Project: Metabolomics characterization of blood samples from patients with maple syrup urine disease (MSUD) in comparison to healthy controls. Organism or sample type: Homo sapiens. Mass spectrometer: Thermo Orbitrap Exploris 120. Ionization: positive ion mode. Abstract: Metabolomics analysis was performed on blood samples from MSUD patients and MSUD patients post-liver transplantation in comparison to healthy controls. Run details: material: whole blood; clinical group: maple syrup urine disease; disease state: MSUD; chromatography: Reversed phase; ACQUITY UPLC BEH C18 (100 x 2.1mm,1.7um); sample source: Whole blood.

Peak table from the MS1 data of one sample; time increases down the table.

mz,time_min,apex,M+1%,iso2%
313.2373,1.88,5.2e5,-,-
421.1988,1.88,4.0e5,29,-
569.8242,1.88,2.3e5,65,-
283.1904,1.88,1.8e5,-,-
430.3893,1.88,1.6e5,-,-
367.1881,1.88,1.4e5,-,-
87.0041,1.88,1.3e5,-,-
440.3738,1.88,1.3e5,-,-
353.2299,1.88,1.4e6,17,-
470.2416,1.88,1.1e6,50,-
358.3680,1.88,2.7e5,-,-
515.2578,1.88,2.5e5,48,-
116.5244,1.88,1.8e5,-,-
328.2483,1.88,1.7e5,-,-
192.1383,1.88,1.7e5,-,-
442.2799,1.88,1.5e5,-,-
456.2957,1.88,1.4e5,-,-
170.0965,1.88,1.4e5,-,-
181.9882,1.88,1.4e5,-,-
463.7355,1.88,1.3e5,-,-
255.2319,1.88,1.3e5,-,-
423.2145,1.88,4.1e5,-,-
457.7355,1.88,2.1e5,-,-
376.3058,1.88,1.9e5,-,-
391.1880,1.88,1.9e5,-,-
471.2462,1.88,1.5e5,-,-
485.7487,1.88,1.4e5,-,-
534.2656,1.88,1.3e5,-,-
407.2407,1.89,3.0e5,-,-
506.2522,1.89,2.9e5,42,-
484.2578,1.89,2.4e5,-,-
455.3926,1.89,2.0e5,-,-
543.2707,1.89,1.7e5,-,-
520.2679,1.89,1.5e5,-,-
416.3007,1.89,1.3e5,-,-
442.2105,1.89,1.3e5,-,-
118.5279,1.89,4.4e5,-,-
569.3224,1.89,4.0e5,37,-
349.2373,1.89,2.4e5,-,-
370.2589,1.89,2.2e5,-,-
465.2452,1.89,1.9e5,-,-
371.3268,1.89,1.8e5,-,-
370.2071,1.89,1.8e5,-,-
518.2878,1.89,1.5e5,-,-
458.3114,1.89,1.2e5,-,-
464.2416,1.90,1.1e6,49,-
492.2549,1.90,3.7e5,58,-
556.3149,1.90,3.6e5,69,-
513.2601,1.90,2.6e5,-,-
485.2470,1.90,2.1e5,-,-
547.3098,1.90,2.0e5,-,-
499.2630,1.90,1.8e5,-,-
514.2498,1.90,1.8e5,-,-
497.3432,1.90,1.6e5,-,-
432.2101,1.90,1.5e5,-,-
389.1724,1.90,1.5e5,-,-
487.2443,1.90,1.4e5,-,-
521.2582,1.90,1.4e5,-,-
469.1623,1.90,4.0e5,35,-
457.2339,1.90,4.0e5,-,-
327.0082,1.90,2.3e5,-,-
555.3069,1.90,2.2e5,45,-
444.2957,1.90,2.0e5,-,-
367.2478,1.90,1.8e5,-,-
562.8349,1.90,1.7e5,-,-
221.1172,1.90,1.6e5,-,-
297.1333,1.91,5.3e5,-,-
449.2182,1.91,2.5e5,-,-
329.0052,1.91,2.2e5,-,-
183.9882,1.91,1.9e5,-,-
476.2645,1.91,1.7e5,-,-
478.2391,1.91,1.7e5,-,-
576.3121,1.91,1.6e5,-,-
396.2743,1.91,1.3e5,-,-
458.2235,1.91,2.4e5,59,-
94.0452,1.91,2.3e5,-,-
493.2621,1.91,1.7e5,-,-
500.2523,1.91,1.7e5,-,-
490.2571,1.91,1.6e5,-,-
456.4048,1.91,1.5e5,-,-
235.1329,1.92,8.7e5,14,-
431.2065,1.92,3.9e5,-,-
311.1853,1.92,3.8e5,-,-
483.2493,1.92,3.7e5,53,-
110.5188,1.92,3.4e5,-,-
282.5996,1.92,2.5e5,-,-
539.3118,1.92,2.1e5,-,-
471.2314,1.92,2.0e5,-,-
430.3164,1.92,2.0e5,-,-
478.2572,1.92,1.9e5,64,-
499.2443,1.92,1.2e5,-,-
452.2490,1.92,1.2e5,-,-
409.1751,1.92,8.3e5,-,-
262.0864,1.92,5.7e5,-,-
568.3148,1.92,4.2e5,72,-
177.1274,1.92,1.6e5,-,-
840.3571,1.92,1.6e5,-,-
414.2850,1.92,1.6e5,-,-
449.7198,1.92,1.6e5,-,-
547.2911,1.93,1.9e5,-,-
